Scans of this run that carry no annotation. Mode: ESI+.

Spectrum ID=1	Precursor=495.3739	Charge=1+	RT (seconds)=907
      m/e      Int.
===================
 495.3729       100
 145.1172        19
 380.2999        15
 463.3517        13
 325.2349         7
 408.4938         5
 454.2381         4
 463.3332         4
 464.8093         4
 366.0234         3
 325.2523         3
 145.1399         3
 380.7589         3
 233.8990         2
END

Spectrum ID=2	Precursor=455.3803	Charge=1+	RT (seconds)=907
      m/e      Int.
===================
 109.1146       100
 147.1338        88
 133.1160        75
 111.0948        61
 105.0833        53
 239.2018        53
 199.1680        49
 163.1641        48
  67.0662        46
 109.1241        43
 165.1478        42
  69.0821        40
  83.0602        38
 161.1486        38
END

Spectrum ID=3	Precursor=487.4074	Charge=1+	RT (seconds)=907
      m/e      Int.
===================
  81.0828       100
 225.1829        88
 143.1017        87
  59.0590        85
 159.1337        82
 173.1519        78
 223.1734        77
 105.0828        74
 315.2527        73
 123.1317        68
 107.0984        64
 295.2616        60
 201.1849        60
 111.0967        55
END

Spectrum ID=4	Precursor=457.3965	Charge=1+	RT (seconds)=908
      m/e      Int.
===================
  93.0830       100
  81.0834        95
 147.0583        59
  55.0648        55
 202.1559        55
 123.0958        50
 189.1815        48
 121.0805        45
 161.0831        42
 106.0859        39
 185.1481        34
 163.1677        33
  95.0619        32
 202.1692        28
END

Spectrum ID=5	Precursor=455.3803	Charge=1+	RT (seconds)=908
      m/e      Int.
===================
 147.1326       100
 105.0836        86
  81.0825        73
 119.0984        68
 111.0943        49
 113.1122        43
  55.0279        40
 193.1385        39
 191.1610        32
 159.1344        29
  67.0650        28
  83.0637        28
 171.1343        26
 191.1671        24
END

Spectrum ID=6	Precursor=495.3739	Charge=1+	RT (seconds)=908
      m/e      Int.
===================
 495.3725       100
 463.3465        79
 147.1328        29
 463.3666        22
 461.3616        11
 463.3918         9
 401.9633         9
 464.3543         9
 281.8149         7
 463.7030         6
 147.1554         5
 418.9682         4
 463.4088         4
 281.8278         4
END

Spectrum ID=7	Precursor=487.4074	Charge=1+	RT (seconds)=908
      m/e      Int.
===================
 105.0842       100
 117.0827        91
  69.0811        80
 159.1338        75
  67.0667        71
 256.2449        67
 135.0965        56
  71.0617        55
  91.0689        49
  69.0877        45
 123.0969        44
 107.0988        43
 169.1163        42
 143.1001        39
END

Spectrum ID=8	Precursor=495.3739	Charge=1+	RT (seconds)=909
      m/e      Int.
===================
 463.3301       100
 149.1431        22
 387.3025        16
 463.3560        15
 109.1120        15
 463.9020        14
 460.3513         9
 464.0893         7
 463.3826         7
 463.3959         5
 267.7549         5
 463.9234         4
 325.2255         4
 464.1068         3
END

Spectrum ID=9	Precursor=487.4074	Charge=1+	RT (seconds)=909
      m/e      Int.
===================
  59.0569       100
 145.1129        99
 135.1246        98
 111.0906        74
 109.1108        67
 121.1106        63
  96.1023        60
 185.1436        57
 135.0879        56
  55.0621        53
 278.2191        49
 315.1768        48
 203.1604        46
 109.1173        44
END

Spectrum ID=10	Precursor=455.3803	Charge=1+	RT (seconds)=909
      m/e      Int.
===================
  69.0434       100
  79.0635        76
  81.0795        67
 111.0907        67
  59.0576        66
  93.0797        58
  67.0617        58
  83.0952        51
 158.1211        49
  91.0643        48
 107.0966        46
 109.1116        43
 189.1395        40
 123.0911        38
END

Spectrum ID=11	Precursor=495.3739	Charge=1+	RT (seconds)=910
      m/e      Int.
===================
 463.3473       100
 495.3771        79
 463.3682        39
 144.0693        18
 325.2469        15
 477.3622        13
 373.8716        12
 463.3882        10
 492.1678        10
 207.7911         7
 187.7969         6
 154.8636         6
 144.0832         5
 464.0532         5
END

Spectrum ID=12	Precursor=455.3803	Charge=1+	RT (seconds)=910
      m/e      Int.
===================
 109.1145       100
 159.1356        60
 109.1240        54
 111.0945        53
 147.1324        49
 241.2116        38
  99.0933        38
  81.0818        32
  95.0982        29
 165.1437        26
 111.1031        25
 135.1345        24
  79.0660        23
 157.1196        21
END

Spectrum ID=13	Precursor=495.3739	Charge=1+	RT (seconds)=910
      m/e      Int.
===================
 495.3719       100
 463.3496        20
 161.1502        12
  85.0931        10
 464.7607         5
 463.3703         5
 478.3695         5
 161.1626         4
  85.1039         4
 464.7757         3
 198.1721         3
 463.3867         3
 161.1756         2
 203.2010         2
END

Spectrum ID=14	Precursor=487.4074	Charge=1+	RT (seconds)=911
      m/e      Int.
===================
 121.1154       100
  95.0983        71
 122.0836        68
 289.2405        68
 187.1652        67
 123.1315        65
 122.1244        57
 131.1022        49
  81.0818        49
 173.1115        46
 265.2191        46
 199.1686        45
 276.2337        43
 325.3153        42
END

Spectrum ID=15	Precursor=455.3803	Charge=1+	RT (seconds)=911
      m/e      Int.
===================
 107.0989       100
  81.0830        88
 109.1160        47
 119.1002        46
 133.1149        42
  67.0667        38
  95.0984        38
  55.0652        35
 135.1316        29
 157.1174        27
 111.0951        26
  83.0993        26
 123.1295        23
  69.0822        21
END

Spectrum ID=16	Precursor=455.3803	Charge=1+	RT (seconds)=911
      m/e      Int.
===================
  81.0818       100
 147.1326        73
 125.1107        62
 175.1664        44
  93.0823        41
 149.1125        41
 111.0921        41
 107.0982        36
 135.1326        34
 160.1423        31
 212.1404        30
 175.1312        27
 159.1353        27
 189.1842        25
END

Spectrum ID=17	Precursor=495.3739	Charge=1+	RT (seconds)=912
      m/e      Int.
===================
 495.3734       100
 311.2235        13
 134.0818         7
 463.3426         5
 311.2583         3
 134.0946         2
 463.3666         2
 484.3034         1
 464.4913         1
 196.9993         1
 134.1061         1
END

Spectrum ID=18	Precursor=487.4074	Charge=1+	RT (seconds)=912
      m/e      Int.
===================
 135.0973       100
  95.0981        94
 131.0996        93
 149.1133        89
  95.0610        86
 253.2143        84
  71.0592        81
 109.1140        75
 173.1494        63
 187.1674        61
  59.0603        60
 162.1180        60
 173.1131        57
 161.1157        57
END

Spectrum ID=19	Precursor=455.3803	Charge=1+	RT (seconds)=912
      m/e      Int.
===================
  69.0425       100
 119.0930        80
 109.1101        78
 145.1122        67
 107.0946        63
 131.0935        56
 203.1512        55
 133.1111        50
 165.1349        49
 189.1745        45
  79.0622        45
 144.0981        42
  93.0790        39
 175.1235        34
END

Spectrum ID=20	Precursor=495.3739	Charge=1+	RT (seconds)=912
      m/e      Int.
===================
 380.2813       100
 463.3279        91
 463.3493        32
 444.9859        30
 325.7437        23
 380.3180        23
 477.3382        19
 445.0094        17
 484.1353        14
 401.0031        14
 463.3651        13
 380.3333        10
 477.3811         6
 463.3806         5
END

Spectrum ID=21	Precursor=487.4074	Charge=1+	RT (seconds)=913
      m/e      Int.
===================
 107.0949       100
 105.0801        99
  95.0929        78
 111.0884        71
 189.1498        70
 119.0937        59
 123.1257        55
  57.0777        54
 122.0803        54
 189.1391        54
 161.1445        49
 159.1281        39
 197.1445        38
 111.0966        36
END

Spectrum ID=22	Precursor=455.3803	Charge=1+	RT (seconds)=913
      m/e      Int.
===================
 107.0934       100
 147.1276        79
  69.0779        73
 109.1112        63
 119.0960        59
  55.0629        57
  81.0794        53
 183.1251        45
 171.1292        40
 137.1066        37
  97.1110        35
 201.1739        34
 107.1028        29
 109.0738        29
END

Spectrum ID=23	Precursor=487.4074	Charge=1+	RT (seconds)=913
      m/e      Int.
===================
  93.0797       100
 147.1285        61
  69.0421        52
  55.0625        50
 133.1108        44
 144.1050        33
  69.0474        31
 157.1113        30
 159.1255        29
 123.1285        27
 172.1000        27
 217.1694        23
  57.0793        22
 109.1112        21
END

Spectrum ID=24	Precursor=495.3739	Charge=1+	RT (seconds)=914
      m/e      Int.
===================
 165.1385       100
 465.7743        46
 458.3645        43
 452.7077        28
 165.1623        21
 482.9421        20
 465.7951        18
  94.9585        18
 427.0055        16
 165.1710        14
 474.1715        11
 478.4916         9
 155.1928         8
 427.0180         8
END

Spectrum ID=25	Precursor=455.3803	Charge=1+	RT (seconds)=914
      m/e      Int.
===================
 147.1277       100
 107.0936        87
 119.0957        83
 125.1051        83
  81.0789        82
 123.1278        55
  95.0955        51
 157.1122        43
 166.1438        39
  93.0790        37
 105.0783        35
 359.2798        34
  83.0958        33
 135.1251        32
END

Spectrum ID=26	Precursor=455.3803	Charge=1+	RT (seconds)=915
      m/e      Int.
===================
  57.0449       100
 109.1157        99
 149.1128        76
  55.0643        73
 165.1446        69
 121.1154        42
 119.1015        40
 107.0994        36
  55.0703        35
 147.1345        31
 105.0827        30
 135.1348        25
 137.1100        25
 249.1861        25
END

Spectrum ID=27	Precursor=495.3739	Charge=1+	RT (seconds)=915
      m/e      Int.
===================
 495.3729       100
 226.1523        14
 384.0256         6
 471.1961         4
 226.1803         4
 384.0384         4
 368.3719         2
 375.1039         2
 368.3857         1
 226.1990         1
 226.2202         1
 471.2216         1
 477.3713         1
 384.0653         1
END

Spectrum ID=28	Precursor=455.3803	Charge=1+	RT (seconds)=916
      m/e      Int.
===================
 111.0940       100
 133.1154        80
 109.1161        73
 123.1337        50
 139.0929        48
 159.1310        47
  93.0829        46
 121.1163        40
 147.0986        30
 119.0995        29
 173.1126        28
 107.1028        28
 163.1636        26
  68.0692        22
END

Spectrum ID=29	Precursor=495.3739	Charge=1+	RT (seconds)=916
      m/e      Int.
===================
 495.3752       100
 162.1124        46
 492.5741        13
 162.1367         8
 380.2831         7
 477.3421         5
 162.1516         4
 399.8304         4
 380.2966         2
 162.1680         2
 234.2083         2
END

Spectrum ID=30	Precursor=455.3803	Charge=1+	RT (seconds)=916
      m/e      Int.
===================
  81.0784       100
  67.0628        74
 173.1427        64
  59.0592        63
  79.0639        53
 119.0954        52
 157.1109        45
  81.0891        43
  83.0939        42
 145.1105        41
 159.1279        40
  77.0475        38
 111.0907        36
 147.1290        30
END

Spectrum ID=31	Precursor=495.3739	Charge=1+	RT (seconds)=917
      m/e      Int.
===================
 495.3770       100
 438.3449        15
 438.3310        13
 463.3383        11
 391.9311         7
 408.3156         6
 464.8425         5
 235.7798         4
 130.9678         4
 463.2230         3
 391.9497         3
 408.3332         3
 130.9754         3
 492.2950         2
END

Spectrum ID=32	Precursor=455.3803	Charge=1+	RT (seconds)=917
      m/e      Int.
===================
 149.1118       100
 123.1298        80
  93.0849        79
 109.0785        76
  69.0825        76
  81.0820        75
 105.0857        65
  95.0996        58
 119.1003        56
 111.0944        51
 175.1291        45
 122.1109        45
 109.1150        40
 159.1327        39
END

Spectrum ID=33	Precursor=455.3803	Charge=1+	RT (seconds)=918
      m/e      Int.
===================
  95.0935       100
  55.0251        93
 119.0959        84
 107.0959        83
 175.1245        74
  83.0938        69
 163.1217        69
 241.1678        62
  79.0624        60
 135.0871        56
  81.0782        55
 189.1337        52
 164.1579        48
 179.1139        47
END

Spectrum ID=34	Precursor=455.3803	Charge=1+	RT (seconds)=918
      m/e      Int.
===================
  81.0793       100
 119.0958        49
 107.0951        46
 147.1252        36
 213.1750        36
  69.0777        35
  67.0626        31
 175.1556        28
  57.0410        26
 243.1866        25
 149.1422        22
  79.0622        21
 109.1107        16
 121.1098        15
END

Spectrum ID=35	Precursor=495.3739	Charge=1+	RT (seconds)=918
      m/e      Int.
===================
 495.3788       100
 189.0998        64
 372.3057        47
 477.3371        38
 189.1115        37
 213.2159        30
 201.9869        18
 189.1236        15
 359.2935        11
 213.2284        10
 201.9988         9
 189.1341         7
 477.3804         6
 213.2405         6
END

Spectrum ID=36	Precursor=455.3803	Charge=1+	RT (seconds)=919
      m/e      Int.
===================
 147.1266       100
  81.0785        95
  79.0627        85
  55.0633        80
  59.0559        74
  83.0947        67
 123.0899        62
 175.1209        54
 119.0944        50
 144.1023        49
 111.0903        45
  93.0772        45
  69.0787        43
 107.0933        43
END

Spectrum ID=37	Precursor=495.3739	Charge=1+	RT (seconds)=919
      m/e      Int.
===================
 453.3396       100
 245.2378        30
 453.3831        22
 245.2526        14
 453.4501         6
 471.0921         3
END

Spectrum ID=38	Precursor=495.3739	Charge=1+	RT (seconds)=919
      m/e      Int.
===================
  91.0635       100
 380.2733        46
 361.0394        40
 162.8711        29
 274.8950        26
 446.2693        22
 341.9628        22
 162.8812        18
 137.0460        17
 161.1406        15
 459.3804        14
 276.1277        14
  91.0831        14
  91.0896        12
END

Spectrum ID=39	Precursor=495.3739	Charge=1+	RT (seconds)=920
      m/e      Int.
===================
 340.4117       100
 402.1276        64
 361.2693        47
 233.7449        38
 288.7775        25
 425.4544        23
 477.5766        13
 402.1624         9
END

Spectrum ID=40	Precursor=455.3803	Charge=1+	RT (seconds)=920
      m/e      Int.
===================
 147.1253       100
 109.0758        70
 107.0962        64
  95.0947        56
 119.0964        40
 173.1427        40
 159.1263        36
 111.0893        31
  79.0637        29
 121.1090        29
 133.1227        24
 161.1041        23
 230.1747        22
 161.1433        19
END

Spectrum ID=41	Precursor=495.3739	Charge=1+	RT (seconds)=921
      m/e      Int.
===================
 495.3745       100
 423.0884        52
  82.0127        34
 185.1831        34
 364.3387        34
 423.1040        26
 273.1246        24
  82.0202        22
 268.1280        22
 364.3579        17
 423.1264         8
 268.1403         7
  82.0311         6
 273.1377         6
END

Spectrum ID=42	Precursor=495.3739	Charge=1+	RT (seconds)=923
      m/e      Int.
===================
 495.3737       100
 400.8931         7
 451.7401         6
 469.4201         5
 180.7872         5
 180.7793         5
 173.0558         4
 451.7622         3
 469.4348         2
END

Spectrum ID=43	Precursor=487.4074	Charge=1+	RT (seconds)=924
      m/e      Int.
===================
 164.1284       100
  77.0480        72
 133.1099        68
  79.0642        67
 121.1104        62
 211.1544        60
  69.0777        51
 145.1127        49
 123.1261        46
 163.1212        45
 175.1563        45
 187.1576        44
 203.1533        43
 107.0942        38
END

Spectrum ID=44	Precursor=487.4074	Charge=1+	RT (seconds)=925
      m/e      Int.
===================
 109.1160       100
 159.1346        90
  57.0811        79
  80.0751        79
 231.1949        69
 119.0995        59
 123.0967        56
 223.1667        52
 110.0884        51
  81.0824        48
  95.0987        43
 211.1684        39
 203.1626        39
 107.0982        35
END

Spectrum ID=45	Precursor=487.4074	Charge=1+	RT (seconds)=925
      m/e      Int.
===================
 175.1300       100
 149.1102        96
  93.0833        73
 135.0952        61
 185.1516        55
 133.1159        54
 135.1319        53
 119.0975        49
  69.0811        47
 161.1142        47
  67.0642        43
 144.1070        42
 139.1274        38
  96.0659        35
END

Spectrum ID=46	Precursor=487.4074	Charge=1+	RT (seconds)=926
      m/e      Int.
===================
  95.0936       100
 109.1100        56
 145.1086        41
 173.1419        35
  69.0412        32
  67.0619        27
  69.0785        25
 147.1257        25
  95.0597        24
 175.1186        24
  95.1031        23
 117.0793        22
 203.1532        22
 333.2662        19
END

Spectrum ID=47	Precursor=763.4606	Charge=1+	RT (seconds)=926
      m/e      Int.
===================
 447.2378       100
  57.0411        99
 571.3339        83
 223.0705        83
 501.2932        77
 331.1986        71
 263.1346        63
 447.2539        51
  57.0488        47
 403.2154        43
 223.1398        42
 323.1533        42
 195.1071        39
 684.3863        39
END

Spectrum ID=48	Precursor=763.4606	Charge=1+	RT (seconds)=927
      m/e      Int.
===================
 245.1587       100
 447.2439        89
 317.1758        83
 571.3325        67
 429.1409        58
 447.2571        56
 435.2391        56
 245.1690        54
 117.0399        52
 379.1779        48
 323.1552        47
 165.0618        46
 349.2460        46
 513.2798        44
END

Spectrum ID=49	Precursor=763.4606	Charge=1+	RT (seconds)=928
      m/e      Int.
===================
 515.3390       100
 447.2802        94
 447.2459        91
 294.1547        78
 487.2920        75
 503.0914        72
 447.1870        65
 129.0655        61
 335.1536        60
 577.3373        60
 435.2429        55
 447.2959        55
 447.2598        54
 501.2863        53
END

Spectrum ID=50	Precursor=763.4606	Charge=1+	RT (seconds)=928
      m/e      Int.
===================
 211.1105       100
 447.2451        89
 449.2563        89
  79.0238        79
 501.2915        74
 162.0770        67
 461.2755        65
 207.1111        62
 423.2389        62
 139.0488        58
 437.2248        56
 435.2455        50
 559.2875        47
 335.1420        47
END

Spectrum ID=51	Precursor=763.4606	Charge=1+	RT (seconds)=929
      m/e      Int.
===================
 447.2632       100
 407.2633        91
 289.1613        88
 211.0757        75
 291.1772        70
 501.3106        66
 323.1706        66
 336.1837        57
 591.3785        54
 403.2322        50
 207.1191        49
 571.3585        45
 609.4072        44
 294.1663        41
END

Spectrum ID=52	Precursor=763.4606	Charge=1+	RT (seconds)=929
      m/e      Int.
===================
 501.2860       100
 447.2417        90
 335.1627        50
 501.3061        49
 605.3275        45
 636.3162        42
 138.0385        38
 323.1550        37
 559.2850        35
 515.2648        33
 162.1110        32
 573.3029        30
 281.1457        27
 207.1099        27
END

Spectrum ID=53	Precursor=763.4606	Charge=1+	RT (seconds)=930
      m/e      Int.
===================
 407.2586       100
 151.0530        96
 501.3094        88
 207.1182        86
 389.2210        66
 135.0922        63
 419.2711        59
 605.3602        57
 423.2630        55
 447.2643        51
 683.4064        49
 571.3535        47
 542.2908        46
 139.0530        46
END

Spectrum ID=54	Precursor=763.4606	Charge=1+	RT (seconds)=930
      m/e      Int.
===================
 447.2421       100
 605.3300        98
 571.3269        98
 599.3235        90
 461.2587        86
 448.2435        84
 240.1050        84
 322.1490        74
 377.2027        68
 190.1343        67
 605.3477        67
 487.2712        64
 445.2631        64
 501.2905        61
END

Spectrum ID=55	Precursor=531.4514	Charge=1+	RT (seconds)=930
      m/e      Int.
===================
 123.0536       100
 135.0885        52
 109.0755        52
 145.1104        44
  97.1117        43
  95.0587        35
 125.0859        34
 177.1010        34
 111.0536        33
  69.0780        32
  55.0627        28
 148.0649        28
  77.0467        25
 135.0984        25
END

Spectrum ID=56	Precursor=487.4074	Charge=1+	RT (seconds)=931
      m/e      Int.
===================
  93.0778       100
 133.1116        71
 171.1238        68
  55.0250        54
 123.0897        44
 121.1107        40
 161.1411        36
 159.1252        35
 107.0951        35
 253.2088        33
 181.1129        32
 171.1360        31
 131.0924        30
 185.1416        29
END

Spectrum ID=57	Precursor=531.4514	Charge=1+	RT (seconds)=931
      m/e      Int.
===================
 125.0833       100
  85.0899        74
  77.0463        49
  69.0777        34
 195.0758        32
  81.0780        31
 387.3363        30
  97.1083        29
 109.1093        25
 125.0928        22
  85.0986        21
 149.1398        19
  69.0832        19
  85.1084        17
END

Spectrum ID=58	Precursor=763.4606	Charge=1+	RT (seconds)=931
      m/e      Int.
===================
 447.2408       100
 295.1554        87
 107.0957        84
 501.2850        77
 313.1860        76
 387.2197        69
 570.3207        65
 391.2542        64
 211.0704        59
 541.3114        57
 491.2692        57
 539.3332        56
 389.1988        52
 573.3502        49
END

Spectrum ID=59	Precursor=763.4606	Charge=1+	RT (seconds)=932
      m/e      Int.
===================
 447.2427       100
 501.2900        43
 335.1539        41
 263.1350        39
 423.2438        38
 301.1524        37
 433.2267        36
 475.2740        35
 447.2589        33
 331.1910        33
 295.1611        31
 605.3408        31
 487.2725        29
 446.4345        29
END

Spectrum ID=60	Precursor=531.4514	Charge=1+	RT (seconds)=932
      m/e      Int.
===================
  85.0899       100
 125.0850        85
  57.0774        61
  97.0381        48
  84.0844        47
 189.0969        34
  57.0827        32
 164.0540        26
  61.0356        25
 121.0730        24
 111.0548        23
 107.0940        19
 219.1118        18
 139.0857        17
END

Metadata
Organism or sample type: Euphorbia pithyusa ssp. cupanii
MS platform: 6520 Quadrupole Time-of-Flight LC/MS
Preparation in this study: Extract of aerial parts and chromatographic fractions analysed by untargeted LC-MS/MS on an Agilent 6520 Q-TOF.
Material: aerial parts
Project: Euphorbia pithyusa ssp. cupanii (plant) extract and fractions
MassIVE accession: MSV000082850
